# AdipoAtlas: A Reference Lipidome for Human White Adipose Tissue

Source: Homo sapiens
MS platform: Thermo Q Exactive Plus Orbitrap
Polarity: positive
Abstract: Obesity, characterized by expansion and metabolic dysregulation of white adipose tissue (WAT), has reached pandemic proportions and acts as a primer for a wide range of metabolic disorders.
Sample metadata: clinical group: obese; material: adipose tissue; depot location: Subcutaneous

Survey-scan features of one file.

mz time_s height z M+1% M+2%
487.353 351 4.8e6 1 24 4
214.090 352 6.6e7 1 11 -
343.296 352 1.1e7 1 21 2
175.985 352 3.8e6 - - -
231.116 352 2.7e6 1 13 -
158.027 353 3.6e6 1 7 -
187.058 355 3.5e6 1 9 -
244.199 356 7.6e6 2 35 -
157.975 357 1.4e7 - - -
198.185 358 5.7e6 - - -
199.001 358 2.4e7 - - -
183.062 358 2.8e6 - - -
175.985 359 3.1e6 - - -
180.979 361 8.2e6 1 4 -
262.982 361 1.1e7 - - -
280.954 361 3.0e6 - - -
344.985 362 9.7e6 1 7 -
426.988 362 4.6e6 1 15 -
284.973 362 3.3e6 - - -
584.984 363 9.9e6 - - -
625.985 363 6.5e6 1 17 -
268.993 363 6.1e6 - - -
595.975 363 3.6e6 1 24 -
636.976 363 2.9e6 - - -
318.075 363 4.7e6 1 17 -
508.991 363 4.0e6 - - -
351.012 363 2.8e6 - - -
789.991 364 4.2e6 2 53 -
186.995 364 6.4e8 1 4 -
270.002 364 1.1e8 - - -
254.983 364 1.1e7 1 8 -
269.006 364 9.6e6 1 6 -
336.986 364 4.2e6 - - -
268.986 364 3.3e6 - - -
517.013 365 1.3e7 1 12 -
268.991 365 8.8e6 - - -
268.988 365 4.1e6 - - -
638.514 365 3.5e6 - - -
432.989 365 3.4e6 - - -
927.028 365 3.2e6 - - -
1172.036 365 2.9e6 1 33 -
1130.533 365 2.9e6 - - -
884.523 366 7.0e6 1 15 -
582.995 366 4.6e6 1 17 -
1007.026 366 3.9e7 1 26 7
720.015 366 1.8e7 2 46 -
638.012 366 9.4e6 - - -
925.525 366 8.3e6 2 155 -
761.519 366 8.3e6 - - -
500.992 366 5.8e6 - - -
1007.528 366 4.9e6 1 17 -
707.988 366 4.6e6 - - -
664.998 366 3.9e6 - - -
1089.531 366 3.7e6 2 131 -
186.999 366 3.0e6 1 22 -
433.005 367 6.0e8 1 11 2
351.002 367 5.7e8 1 9 -
515.008 367 4.7e8 1 13 -
597.011 367 2.7e8 1 15 3
679.014 367 1.8e8 1 18 4
761.017 367 1.2e8 1 19 5
843.020 367 9.8e7 1 23 5
925.023 367 5.1e7 1 25 -
802.018 367 2.2e7 - - -
884.021 367 1.7e7 1 15 -
802.520 367 1.0e7 1 13 -
1171.033 367 9.5e6 - - -
1048.028 367 8.2e6 1 33 -
418.989 367 6.9e6 - - -
1130.031 367 4.6e6 1 32 -
1048.529 367 4.6e6 - - -
186.991 367 4.3e6 - - -
268.999 367 1.6e9 - - -
236.072 367 1.9e7 1 14 -
271.003 367 1.9e7 1 7 -
1089.029 367 1.8e7 - - -
966.024 367 9.4e6 2 72 -
843.522 367 6.9e6 1 16 -
679.515 367 4.9e6 - - -
912.996 368 2.8e6 2 58 -
186.992 369 3.9e6 - - -
353.006 369 8.6e6 - - -
803.021 369 3.5e6 - - -
585.485 369 3.4e6 - - -
433.022 369 3.0e6 - - -
590.994 369 2.8e6 - - -
187.000 370 4.1e6 - - -
253.066 370 3.7e6 - - -
830.993 370 3.5e6 1 28 -
351.014 370 3.2e6 - - -
189.000 370 5.7e6 - - -
747.001 370 2.9e6 - - -
748.990 371 4.2e6 2 51 -
543.982 372 6.7e6 - - -
666.987 372 6.4e6 2 44 -
817.591 373 5.0e6 1 35 -
898.592 373 3.8e6 1 65 20
814.572 373 1.7e7 1 57 -
896.575 373 6.7e6 1 61 -
812.556 374 6.1e6 - - -
187.000 374 3.2e6 - - -
262.982 375 6.9e6 - - -
813.560 375 3.1e6 - - -
180.979 377 3.9e6 - - -
952.563 377 5.2e6 1 67 18
788.557 378 8.4e7 1 51 11
870.560 378 1.9e7 1 55 15
856.583 378 3.9e6 1 47 -
766.575 378 6.4e7 1 48 12
199.001 378 5.1e6 - - -
914.586 379 7.9e6 1 56 17
786.541 379 7.1e6 1 49 -
180.979 379 3.9e6 - - -
912.570 379 3.5e6 1 55 -
810.569 379 3.5e6 2 98 -
198.185 380 3.7e6 - - -
157.975 380 3.3e6 - - -
810.601 381 4.5e7 1 52 -
832.583 381 4.1e7 1 51 11
830.567 381 1.6e7 1 55 -
828.551 381 1.1e7 1 53 -
158.027 382 2.9e6 - - -
199.001 384 8.7e6 - - -
886.554 384 8.4e6 1 51 -
818.567 384 3.9e6 2 55 -
200.997 384 3.5e6 - - -
181.029 384 3.0e6 - - -
836.617 384 2.7e6 - - -
804.551 384 6.6e7 1 49 5
794.606 384 1.8e7 1 52 -
790.573 384 1.5e7 1 42 -
784.575 384 1.4e7 1 17 -
792.590 384 1.0e7 1 45 -
816.588 384 9.6e6 1 45 -
805.053 384 3.0e6 1 22 -
782.570 386 1.1e8 1 49 -
770.607 386 1.2e7 1 52 27
820.525 386 4.1e6 1 53 -
812.617 387 1.4e7 1 52 -
834.599 387 6.2e6 1 47 -
802.536 387 4.6e6 1 61 -
796.622 387 4.4e6 1 47 16
198.185 387 4.4e6 - - -
284.972 387 3.3e6 1 8 -
158.027 388 2.9e6 - - -
756.590 389 2.7e6 1 42 -
764.557 390 2.6e7 1 47 -
199.001 390 9.4e6 - - -
742.575 390 8.0e7 1 46 -
744.591 390 3.0e7 1 49 12
768.591 391 2.6e7 1 52 7
806.567 391 2.4e7 1 50 -
824.557 391 3.5e6 1 51 25
784.585 391 8.2e7 1 48 -
808.583 391 4.8e7 1 50 -
199.001 391 1.0e7 - - -
200.997 391 4.3e6 - - -
786.601 393 1.6e8 1 47 -
788.617 393 4.4e7 1 51 14
157.975 393 5.9e6 - - -
158.027 393 3.0e6 - - -
716.559 395 7.9e6 1 43 -
772.585 397 4.7e6 1 50 -
774.602 397 3.7e6 - - -
760.585 397 3.1e8 1 43 11
780.551 397 4.1e7 1 53 -
771.609 397 4.7e6 - - -
740.558 397 4.5e6 - - -
798.541 397 3.2e6 1 43 13
718.575 398 2.4e7 1 42 10
758.570 399 2.5e8 1 47 -
770.606 399 9.6e6 - - -
753.613 400 1.7e8 1 44 11
775.595 400 2.4e7 1 42 12
752.607 400 1.2e7 - - -
746.570 400 8.8e6 1 45 -
772.622 400 5.9e6 1 49 -
690.543 401 6.9e6 1 38 10
744.554 401 4.1e6 1 52 -
732.554 402 1.0e8 1 45 -
744.590 402 2.1e7 1 48 -
746.607 402 1.7e7 1 48 12
754.536 402 1.3e7 1 47 -
730.538 402 7.9e6 1 44 -
748.586 402 4.7e6 1 47 12
200.997 402 3.8e6 - - -
763.605 402 3.5e6 - - -
766.572 402 3.4e6 1 48 -
734.570 405 1.4e8 1 44 11
756.552 405 2.3e7 1 41 -
720.554 405 1.4e7 1 42 11
704.523 405 4.6e6 1 41 -
706.538 407 4.5e7 1 44 10
720.591 407 1.4e7 1 45 10
728.520 407 7.1e6 1 40 8
181.029 407 5.2e6 - - -
275.110 408 7.6e6 1 12 2
253.128 408 6.4e6 1 10 -
270.155 408 5.7e6 1 12 -
158.013 408 3.3e6 - - -
